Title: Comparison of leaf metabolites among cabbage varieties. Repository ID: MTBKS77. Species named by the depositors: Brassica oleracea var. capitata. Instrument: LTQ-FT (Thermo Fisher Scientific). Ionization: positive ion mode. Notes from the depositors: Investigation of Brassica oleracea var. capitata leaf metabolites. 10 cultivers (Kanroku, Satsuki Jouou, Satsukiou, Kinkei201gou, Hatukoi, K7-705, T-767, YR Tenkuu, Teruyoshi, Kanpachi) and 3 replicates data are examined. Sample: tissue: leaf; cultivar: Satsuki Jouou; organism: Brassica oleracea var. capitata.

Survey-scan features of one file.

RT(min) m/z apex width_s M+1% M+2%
14.18 1118.764 8.6e3 31 - -
14.18 502.990 8.2e3 10 - -
14.18 1101.759 6.2e3 13 - -
14.18 328.081 6.2e3 17 - -
14.21 551.853 1.4e4 82 - -
14.25 540.946 3.2e4 51 - -
14.25 320.134 2.4e4 13 - -
14.25 811.904 8.5e3 10 - -
14.28 224.185 1.6e4 24 - -
14.28 365.191 1.4e4 11 - -
14.28 1148.759 1.3e4 32 - -
14.28 282.279 5.7e3 23 - -
14.32 469.353 4.2e4 22 - -
14.32 309.997 9.8e3 94 - -
14.32 195.087 8.0e3 11 - -
14.37 385.105 1.6e4 7 - -
14.37 294.264 1.3e4 22 - -
14.37 337.153 6.5e3 11 - -
14.40 337.160 3.5e4 18 - -
14.40 191.121 1.9e4 6 - -
14.44 382.029 1.5e4 73 - -
14.44 198.185 1.3e4 31 - -
14.44 376.021 5.4e3 20 - -
14.50 499.115 1.3e4 9 - -
14.50 812.419 8.7e3 18 - -
14.54 385.106 5.1e4 15 - -
14.54 380.236 2.3e4 11 - -
14.54 465.063 1.5e4 9 - -
14.54 380.038 1.4e4 31 - -
14.54 482.083 1.2e4 11 - -
14.54 482.075 1.2e4 11 - -
14.59 163.090 3.8e4 11 - -
14.59 146.063 1.5e4 16 - -
14.59 385.096 6.6e3 11 - -
14.62 311.135 3.9e4 8 - -
14.62 191.121 2.4e4 18 - -
14.65 795.220 4.2e4 10 45 -
14.65 308.000 1.1e4 26 - -
14.67 609.270 5.1e4 285 32 -
14.67 414.284 3.3e4 8 - -
14.67 1495.715 2.5e4 17 - -
14.67 381.035 2.2e4 30 - -
14.67 1139.646 1.8e4 13 - -
14.67 1101.620 1.6e4 26 - -
14.67 143.118 7.4e3 41 - -
14.70 223.585 2.3e4 11 - -
14.70 266.228 8.0e3 48 - -
14.72 647.168 1.7e4 14 - -
14.72 610.211 1.2e4 123 - -
14.75 429.131 3.5e4 9 - -
14.75 824.889 2.3e4 9 - -
14.80 249.206 1.8e4 42 - -
14.80 385.111 9.8e3 11 - -
14.83 471.097 3.7e4 10 - -
14.83 465.063 3.3e4 9 - -
14.83 499.116 3.0e4 11 - -
14.83 482.074 2.7e4 11 - -
14.83 385.096 2.0e4 11 - -
14.83 224.185 1.4e4 11 - -
14.87 198.185 1.3e4 8 - -
14.87 294.263 1.2e4 10 - -
14.87 1102.740 6.7e3 13 - -
14.90 429.120 1.8e4 9 - -
14.97 1118.765 7.9e3 19 - -
15.00 266.232 4.8e4 126 - -
15.04 346.094 9.8e3 9 - -
15.09 442.207 4.2e4 9 - -
15.09 324.206 9.2e3 29 - -
15.12 236.184 4.8e4 31 - -
15.12 355.080 2.0e4 11 - -
15.12 356.072 2.0e4 11 - -
15.12 220.115 8.4e3 9 - -
15.15 308.000 1.0e4 26 - -
15.15 640.286 6.4e3 15 - -
15.18 249.206 1.9e4 32 - -
15.18 391.284 1.1e4 28 - -
15.18 811.901 9.1e3 26 - -
15.18 607.264 8.4e3 112 - -
15.18 376.021 6.8e3 19 - -
15.21 294.264 1.5e4 26 - -
15.21 746.234 1.2e4 11 - -
15.21 318.154 9.8e3 8 - -
15.21 612.289 7.8e3 30 - -
15.21 611.263 5.2e3 33 - -
15.24 707.149 3.1e4 8 - -
15.24 199.987 1.8e4 10 - -
15.24 382.029 1.7e4 32 - -
15.24 495.114 1.5e4 28 - -
15.24 609.235 6.2e3 24 - -
15.27 381.035 2.4e4 45 - -
15.27 818.913 1.7e4 125 - -
15.27 224.185 1.5e4 23 - -
15.27 1140.654 1.4e4 22 - -
15.27 493.117 1.1e4 30 - -
15.27 324.207 1.1e4 23 - -
15.27 354.063 8.0e3 14 - -
15.27 1104.702 6.9e3 23 - -
15.31 541.280 1.3e4 35 - -
15.34 811.376 1.7e4 189 - -
15.38 274.006 6.5e3 10 - -
15.41 503.187 5.2e4 10 - -
15.41 540.946 3.2e4 16 - -
15.41 223.579 9.1e3 29 - -
15.41 195.087 9.0e3 26 - -
15.44 346.095 2.9e4 8 - -
15.44 551.853 1.6e4 26 - -
15.44 391.284 1.1e4 21 - -
15.44 472.225 8.7e3 11 - -
15.48 207.159 9.1e3 23 - -
15.48 223.585 7.4e3 47 - -
15.56 810.937 1.2e4 61 - -
15.56 818.395 7.7e3 37 - -
15.59 198.185 1.5e4 45 - -
15.59 1148.758 8.2e3 39 - -
15.59 640.286 7.0e3 13 - -
15.63 811.918 3.3e4 142 - -
15.63 470.357 2.1e4 65 - -
15.63 294.263 1.6e4 22 - -
15.63 382.029 1.5e4 17 - -
15.63 195.087 8.5e3 41 - -
15.63 818.370 7.7e3 26 - -
15.66 485.117 3.7e4 7 - -
15.66 426.099 1.6e4 9 - -
15.66 324.207 1.1e4 62 - -
15.69 249.206 1.6e4 28 - -
15.69 1125.681 1.2e4 30 - -
15.69 610.232 6.3e3 11 - -
15.69 540.593 6.2e3 46 - -
15.75 469.353 4.3e4 69 - -
15.75 516.243 3.4e4 11 - -
15.75 224.185 1.8e4 17 - -
15.78 266.232 4.4e4 13 - -
15.78 541.281 2.0e4 15 - -
15.78 377.032 1.2e4 74 - -
15.78 811.877 8.2e3 45 - -
15.84 609.235 5.6e3 19 - -
15.91 224.185 1.9e4 64 - -
15.91 391.284 1.0e4 37 - -
15.91 834.407 8.8e3 18 - -
15.91 223.580 6.4e3 13 - -
15.96 256.175 3.4e4 7 - -
15.96 382.029 1.6e4 20 - -
15.96 308.000 1.3e4 129 - -
15.96 378.017 6.3e3 96 - -
16.00 1120.727 3.0e4 240 - -
16.00 294.264 1.3e4 17 - -
16.00 611.263 5.5e3 45 - -
16.03 810.373 3.8e4 407 - -
16.03 1146.752 2.9e4 70 73 -
16.03 810.436 1.5e4 156 40 -
16.07 249.206 1.7e4 19 - -
16.07 382.029 1.6e4 11 - -
16.10 235.183 3.6e4 13 - -
16.10 342.104 1.2e4 9 - -
16.10 392.144 1.2e4 15 - -
16.10 1101.735 9.9e3 13 - -
16.10 392.138 9.3e3 13 - -
16.13 236.184 4.9e4 73 - -
16.13 1123.677 3.7e4 130 - -
16.13 609.291 3.4e4 422 - -
16.13 641.270 1.3e4 45 - -
16.18 612.289 1.0e4 26 - -
16.18 223.583 9.6e3 34 - -
16.18 469.338 7.6e3 24 - -
16.21 551.351 2.1e4 17 - -
16.21 819.415 8.0e3 59 - -
16.21 1123.604 6.6e3 26 - -
16.21 810.346 5.6e3 37 - -
16.25 540.946 3.4e4 46 55 -
16.25 143.118 8.8e3 11 - -
16.28 342.175 4.0e4 10 - -
16.28 1124.680 2.4e4 133 - -
16.28 812.418 1.0e4 87 - -
16.28 195.087 9.0e3 26 - -
16.28 495.113 8.2e3 15 - -
16.32 198.185 1.4e4 49 - -
16.32 493.117 8.8e3 38 - -
16.35 382.029 2.0e4 21 - -
16.35 818.395 6.1e3 35 - -
16.40 540.946 2.9e4 21 - -
16.40 640.286 1.0e4 63 - -
16.40 811.902 9.4e3 53 - -
16.43 797.390 4.9e4 9 - -
16.43 796.638 4.9e4 7 - -
16.43 249.206 1.7e4 13 - -
16.43 610.305 7.2e3 41 - -
16.47 356.104 5.0e4 6 - -
16.47 378.039 4.0e4 142 - -
16.50 372.128 3.3e4 7 - -
16.50 448.181 1.6e4 9 - -
16.50 309.997 1.2e4 81 - -
16.53 249.206 1.6e4 18 - -
16.53 812.414 9.3e3 12 - -
16.53 223.585 9.1e3 16 - -
16.53 811.876 6.8e3 19 - -
16.53 811.858 5.2e3 23 - -
16.59 987.462 3.0e4 14 81 -
16.59 709.197 2.5e4 12 - -
16.59 356.110 1.9e4 8 - -
16.59 638.280 1.8e4 10 - -
